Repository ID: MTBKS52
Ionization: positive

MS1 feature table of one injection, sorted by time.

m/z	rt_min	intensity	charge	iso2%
634.636	15.37	4.4e1	1	-
758.575	15.37	2.6e1	-	-
247.880	15.37	1.3e1	-	-
527.550	15.37	1.2e1	-	-
596.620	15.37	3.3e1	-	-
546.502	15.37	2.8e1	-	-
539.536	15.37	2.5e1	-	-
617.582	15.37	1.7e1	-	-
601.566	15.37	1.4e1	-	-
494.806	15.37	1.4e1	-	-
622.631	15.38	3.8e1	-	-
602.574	15.38	3.4e1	-	-
630.606	15.38	3.3e1	-	-
484.497	15.38	2.1e1	-	-
607.602	15.38	2.0e1	-	-
492.467	15.38	1.2e1	-	-
341.907	15.38	1.0e1	-	-
652.665	15.39	2.4e1	-	-
498.505	15.39	2.2e1	-	-
678.699	15.39	2.1e1	-	-
642.593	15.39	1.8e1	-	-
562.541	15.40	4.1e1	-	-
313.911	15.40	1.6e1	-	-
533.494	15.40	1.5e1	-	-
101.971	15.40	1.3e1	-	-
111.967	15.40	1.0e1	-	-
580.578	15.41	3.8e1	-	-
614.569	15.41	2.5e1	-	-
615.565	15.41	2.4e1	-	-
600.571	15.41	1.7e1	-	-
223.994	15.42	4.6e1	-	-
602.560	15.42	2.7e1	-	-
651.666	15.42	2.4e1	-	-
704.718	15.42	1.6e1	-	-
616.587	15.42	3.5e1	-	-
138.982	15.42	3.5e1	-	-
453.794	15.42	2.5e1	-	-
678.691	15.42	1.9e1	-	-
156.994	15.42	1.8e1	-	-
686.673	15.42	1.8e1	-	-
504.470	15.42	1.5e1	-	-
528.556	15.42	1.3e1	-	-
677.681	15.42	1.0e1	-	-
795.542	15.42	1.0e1	-	-
482.474	15.43	2.6e1	-	-
154.976	15.43	1.3e1	-	-
620.623	15.44	4.5e1	-	-
574.545	15.44	4.3e1	-	-
554.564	15.44	3.8e1	1	-
560.527	15.44	3.1e1	-	-
539.552	15.44	3.0e1	-	-
110.020	15.44	2.2e1	-	-
591.575	15.44	2.1e1	-	-
445.326	15.44	1.8e1	-	-
494.818	15.44	1.6e1	-	-
443.335	15.44	1.4e1	-	-
594.601	15.45	3.9e1	-	-
604.587	15.45	3.8e1	-	-
650.657	15.45	3.5e1	-	-
142.994	15.45	3.0e1	-	-
338.345	15.45	2.7e1	-	-
637.651	15.45	2.1e1	-	-
525.525	15.45	1.9e1	-	-
556.592	15.45	1.5e1	-	-
302.900	15.45	1.2e1	-	-
552.558	15.46	4.9e1	-	-
526.536	15.46	4.0e1	-	-
632.620	15.46	3.7e1	-	-
245.883	15.46	3.6e1	-	-
522.514	15.46	3.4e1	-	-
549.525	15.46	2.4e1	-	-
188.986	15.46	1.5e1	-	-
928.252	15.46	1.5e1	-	-
698.646	15.46	1.3e1	-	-
369.312	15.46	1.1e1	-	-
620.614	15.47	4.5e1	-	-
605.583	15.47	3.2e1	-	-
569.593	15.47	2.8e1	-	-
570.612	15.47	2.0e1	-	-
715.193	15.47	1.9e1	-	-
670.619	15.47	1.5e1	-	-
105.958	15.47	1.2e1	-	-
101.971	15.47	9.7e0	-	-
566.562	15.47	4.9e1	1	-
550.544	15.47	4.4e1	-	-
510.507	15.47	4.3e1	-	-
484.493	15.47	2.2e1	-	-
480.463	15.47	2.1e1	-	-
357.264	15.47	2.0e1	-	-
561.516	15.47	1.8e1	-	-
113.967	15.47	1.4e1	-	-
537.529	15.48	2.1e1	-	-
603.585	15.48	2.1e1	-	-
589.554	15.48	2.0e1	-	-
514.531	15.48	1.8e1	-	-
507.465	15.48	1.6e1	-	-
113.518	15.48	1.1e1	-	-
608.616	15.49	4.5e1	-	-
568.583	15.49	3.7e1	-	-
638.654	15.49	3.2e1	-	-
688.665	15.49	2.7e1	-	-
645.603	15.49	2.3e1	-	-
313.906	15.49	1.9e1	-	-
183.970	15.49	1.3e1	-	-
563.540	15.50	3.0e1	-	-
146.991	15.50	2.9e1	-	-
453.786	15.50	2.4e1	-	-
700.673	15.50	2.3e1	-	-
652.676	15.50	2.3e1	-	-
633.620	15.50	2.0e1	-	-
182.192	15.50	1.9e1	-	-
256.915	15.50	1.7e1	-	-
521.494	15.50	1.7e1	-	-
675.670	15.50	1.5e1	-	-
553.554	15.51	3.0e1	-	-
581.584	15.51	3.0e1	-	-
595.610	15.51	2.9e1	-	-
674.657	15.51	2.4e1	-	-
518.471	15.51	2.0e1	-	-
686.666	15.51	1.8e1	-	-
573.507	15.51	1.6e1	-	-
699.663	15.51	1.2e1	-	-
707.493	15.51	1.0e1	-	-
245.887	15.52	4.4e1	-	-
664.676	15.52	3.7e1	-	-
609.614	15.52	3.0e1	-	-
630.598	15.52	3.0e1	-	-
647.635	15.52	2.5e1	-	-
672.647	15.52	2.4e1	-	-
506.478	15.52	2.2e1	-	-
561.530	15.52	2.0e1	-	-
547.508	15.52	1.8e1	-	-
533.486	15.52	1.8e1	-	-
684.646	15.52	1.4e1	-	-
671.645	15.52	1.3e1	-	-
207.021	15.52	1.3e1	-	-
115.966	15.53	3.9e1	-	-
508.485	15.53	3.7e1	-	-
582.605	15.53	3.5e1	-	-
520.490	15.53	3.0e1	-	-
615.560	15.53	2.0e1	-	-
626.580	15.53	2.0e1	-	-
514.539	15.53	1.6e1	-	-
702.694	15.53	1.6e1	-	-
485.292	15.53	1.4e1	-	-
724.689	15.53	1.3e1	-	-
247.888	15.53	9.9e0	-	-
636.645	15.53	3.6e1	-	-
650.667	15.53	3.6e1	-	-
602.569	15.53	3.3e1	-	-
500.522	15.53	1.5e1	-	-
441.315	15.53	1.5e1	-	-
687.657	15.53	1.3e1	-	-
588.550	15.54	3.7e1	-	-
642.604	15.54	2.8e1	-	-
587.537	15.54	2.3e1	-	-
494.482	15.54	2.2e1	-	-
635.642	15.54	2.0e1	-	-
401.293	15.54	1.8e1	-	-
677.684	15.54	1.7e1	-	-
113.521	15.54	1.5e1	-	-
566.571	15.55	5.2e1	-	-
646.623	15.55	4.6e1	-	-
560.521	15.55	3.8e1	-	-
567.584	15.55	3.1e1	-	-
659.625	15.55	2.1e1	-	-
528.553	15.55	1.7e1	-	-
576.555	15.56	4.6e1	-	-
636.652	15.56	3.7e1	-	-
600.543	15.56	3.0e1	-	-
183.967	15.56	1.0e1	-	-
608.620	15.57	3.3e1	-	-
678.680	15.57	2.6e1	-	-
633.609	15.57	2.4e1	-	-
546.515	15.57	2.2e1	-	-
518.481	15.57	1.9e1	-	-
656.619	15.57	1.9e1	-	-
100.960	15.57	1.7e1	-	-
438.400	15.57	1.6e1	-	-
484.509	15.57	1.5e1	-	-
522.511	15.58	4.3e1	-	-
586.539	15.58	3.0e1	-	-
591.568	15.58	2.8e1	-	-
535.506	15.58	2.5e1	-	-
494.824	15.58	1.7e1	-	-
156.993	15.58	1.7e1	-	-
519.477	15.58	1.6e1	-	-
718.712	15.58	1.6e1	-	-
647.627	15.58	2.7e1	-	-
686.675	15.58	2.0e1	-	-
110.018	15.58	1.9e1	-	-
639.665	15.58	1.6e1	-	-
684.636	15.58	1.5e1	-	-
540.549	15.59	4.8e1	-	-
525.523	15.59	3.0e1	-	-
662.654	15.59	2.9e1	-	-
617.424	15.59	2.9e1	-	-
558.509	15.59	2.3e1	-	-
617.593	15.59	2.0e1	-	-
665.675	15.59	1.9e1	-	-
103.958	15.59	1.8e1	-	-
702.696	15.59	1.6e1	-	-
158.969	15.59	1.5e1	-	-
928.267	15.59	1.5e1	-	-
652.667	15.60	3.3e1	-	-
758.583	15.60	2.9e1	-	-
600.554	15.60	2.7e1	-	-
674.670	15.60	2.7e1	-	-
496.489	15.60	2.7e1	-	-
498.503	15.60	2.5e1	-	-
601.543	15.60	2.2e1	-	-
685.650	15.60	1.2e1	-	-
536.525	15.61	4.8e1	-	-
553.562	15.61	3.2e1	-	-
600.427	15.61	3.2e1	-	-
650.655	15.61	3.1e1	-	-
539.540	15.61	2.6e1	-	-
599.424	15.61	2.1e1	-	-
618.433	15.61	2.1e1	-	-
521.492	15.61	2.0e1	-	-
597.612	15.61	2.0e1	-	-
673.626	15.61	1.8e1	-	-
619.446	15.61	1.8e1	-	-
649.423	15.61	1.1e1	-	-
587.547	15.62	2.3e1	-	-
631.603	15.62	2.3e1	-	-
682.657	15.62	1.9e1	-	-
558.527	15.62	1.5e1	-	-
101.966	15.62	1.2e1	-	-
113.518	15.62	1.1e1	-	-
493.458	15.62	1.0e1	-	-
596.618	15.63	4.1e1	-	-
676.684	15.63	2.9e1	-	-
714.702	15.63	1.5e1	-	-
534.506	15.64	4.1e1	-	-
619.603	15.64	2.6e1	-	-
927.253	15.64	2.2e1	-	-
633.449	15.64	1.5e1	-	-
452.412	15.64	1.4e1	-	-
624.644	15.64	4.3e1	-	-
662.664	15.64	4.3e1	-	-
574.538	15.64	3.8e1	-	-
512.517	15.64	3.6e1	-	-
532.492	15.64	2.5e1	-	-
453.792	15.64	2.3e1	-	-
614.584	15.64	2.1e1	-	-
467.283	15.64	1.7e1	-	-
492.459	15.64	1.5e1	-	-
102.131	15.64	1.5e1	-	-
609.620	15.65	3.3e1	-	-
572.521	15.65	2.5e1	-	-
541.562	15.65	2.0e1	-	-
648.643	15.66	3.8e1	-	-
595.598	15.66	3.0e1	-	-
605.587	15.66	3.0e1	-	-
937.598	15.66	2.4e1	-	-
670.645	15.66	2.3e1	-	-
514.534	15.66	2.1e1	-	-
445.325	15.66	1.4e1	-	-
689.669	15.66	1.3e1	-	-
582.598	15.67	3.9e1	-	-
522.511	15.67	3.4e1	-	-
555.577	15.67	2.7e1	-	-
546.504	15.67	2.5e1	-	-
684.648	15.67	2.2e1	-	-
136.029	15.67	1.6e1	-	-
639.652	15.67	1.6e1	-	-
632.624	15.68	4.5e1	-	-
223.993	15.68	3.5e1	-	-
692.698	15.68	2.9e1	-	-
520.483	15.68	2.6e1	-	-
498.513	15.68	2.5e1	1	-
570.593	15.68	2.2e1	-	-
667.708	15.68	2.0e1	-	-
716.209	15.68	1.0e1	-	-
494.477	15.69	3.2e1	-	-
658.632	15.69	3.2e1	-	-
639.678	15.69	1.4e1	-	-
102.088	15.69	1.3e1	-	-
562.538	15.69	5.1e1	-	-
508.491	15.69	3.2e1	-	-
718.708	15.69	2.6e1	-	-
651.665	15.69	2.4e1	-	-
587.534	15.69	2.1e1	-	-
535.518	15.69	2.0e1	-	-
671.626	15.69	1.9e1	-	-
478.448	15.69	1.6e1	-	-
113.520	15.69	1.2e1	-	-
565.556	15.70	4.1e1	-	-
678.690	15.70	3.6e1	-	-
567.572	15.70	3.2e1	-	-
569.591	15.70	2.8e1	-	-
525.525	15.70	2.5e1	-	-
156.998	15.70	1.5e1	-	-
102.134	15.70	1.2e1	-	-
486.276	15.70	1.1e1	-	-
576.553	15.71	5.2e1	-	-
644.617	15.71	3.9e1	-	-
616.592	15.71	3.8e1	-	-
145.962	15.71	3.4e1	-	-
637.656	15.71	2.3e1	-	-
712.672	15.71	2.3e1	-	-
561.527	15.71	1.9e1	-	-
136.024	15.71	1.3e1	-	-
571.580	15.71	1.1e1	-	-
141.989	15.72	4.9e1	-	-
551.541	15.72	3.5e1	-	-
146.984	15.72	3.3e1	-	-
496.496	15.72	3.0e1	-	-
623.630	15.72	2.9e1	-	-
571.473	15.72	2.7e1	-	-
284.918	15.72	2.5e1	-	-
932.634	15.72	2.4e1	1	-
142.993	15.72	2.3e1	-	-
663.670	15.72	1.8e1	-	-
286.914	15.72	1.4e1	-	-
217.109	15.72	1.0e1	-	-
574.531	15.73	4.6e1	-	-
632.610	15.73	4.5e1	-	-
607.601	15.73	3.4e1	-	-
556.578	15.73	2.4e1	-	-
765.483	15.73	1.8e1	-	-
544.491	15.73	1.8e1	-	-
327.256	15.73	1.8e1	-	-
313.909	15.73	1.1e1	-	-
646.624	15.74	4.6e1	-	-
666.689	15.74	2.8e1	-	-
399.303	15.74	1.9e1	-	-
511.504	15.74	1.8e1	-	-
732.744	15.74	1.3e1	-	-
588.553	15.75	3.7e1	-	-
245.890	15.75	3.0e1	-	-
689.690	15.75	1.7e1	-	-
117.961	15.75	1.3e1	-	-
536.519	15.75	4.9e1	-	-
609.608	15.75	2.9e1	-	-
528.551	15.75	2.2e1	-	-
401.294	15.75	2.1e1	-	-
482.481	15.75	2.1e1	-	-
284.922	15.76	2.7e1	-	-
555.566	15.76	2.3e1	-	-
470.474	15.76	2.3e1	-	-
744.734	15.76	1.4e1	-	-
719.599	15.76	1.4e1	-	-
634.625	15.77	5.2e1	-	-
648.653	15.77	5.1e1	-	-
624.636	15.77	4.6e1	-	-
638.661	15.77	4.3e1	-	-
165.996	15.77	3.3e1	-	-
560.519	15.77	2.7e1	-	-
642.610	15.77	2.6e1	-	-
570.588	15.77	2.3e1	-	-
726.674	15.77	1.9e1	-	-
531.458	15.77	1.8e1	-	-
102.126	15.77	1.1e1	-	-
524.523	15.78	5.2e1	-	-
650.657	15.78	5.1e1	-	-
619.590	15.78	3.1e1	-	-
679.694	15.78	2.7e1	-	-
570.601	15.78	2.4e1	-	-
136.024	15.78	1.1e1	-	-
507.270	15.79	3.0e1	-	-
413.286	15.79	2.4e1	-	-
508.485	15.80	3.2e1	-	-
498.510	15.80	2.4e1	-	-
527.552	15.80	2.0e1	-	-
675.672	15.80	1.9e1	-	-
114.015	15.80	1.3e1	-	-
634.636	15.80	5.2e1	-	-
525.519	15.80	3.1e1	-	-
656.610	15.80	2.8e1	-	-
396.226	15.80	2.5e1	-	-
142.997	15.80	2.4e1	-	-
639.570	15.80	2.2e1	-	-
584.619	15.80	1.7e1	-	-
457.344	15.80	1.4e1	-	-
588.562	15.81	4.7e1	-	-
596.617	15.81	4.3e1	-	-
577.554	15.81	3.1e1	-	-
687.654	15.81	1.7e1	-	-
483.458	15.81	1.5e1	-	-
355.277	15.81	1.0e1	-	-
620.616	15.82	5.1e1	-	-
567.577	15.82	3.6e1	-	-
534.503	15.82	3.4e1	-	-
182.195	15.82	2.6e1	-	-
647.620	15.82	2.6e1	-	-
101.011	15.82	2.1e1	-	-
611.626	15.82	2.1e1	-	-
507.490	15.82	1.6e1	-	-
250.184	15.82	1.2e1	-	-
105.958	15.82	1.2e1	-	-
616.581	15.83	5.0e1	1	-
678.681	15.83	3.1e1	-	-
520.491	15.83	2.7e1	-	-
514.528	15.83	1.9e1	-	-
244.891	15.83	1.3e1	-	-
436.383	15.83	1.2e1	-	-
141.987	15.84	4.2e1	-	-
522.506	15.84	4.1e1	-	-
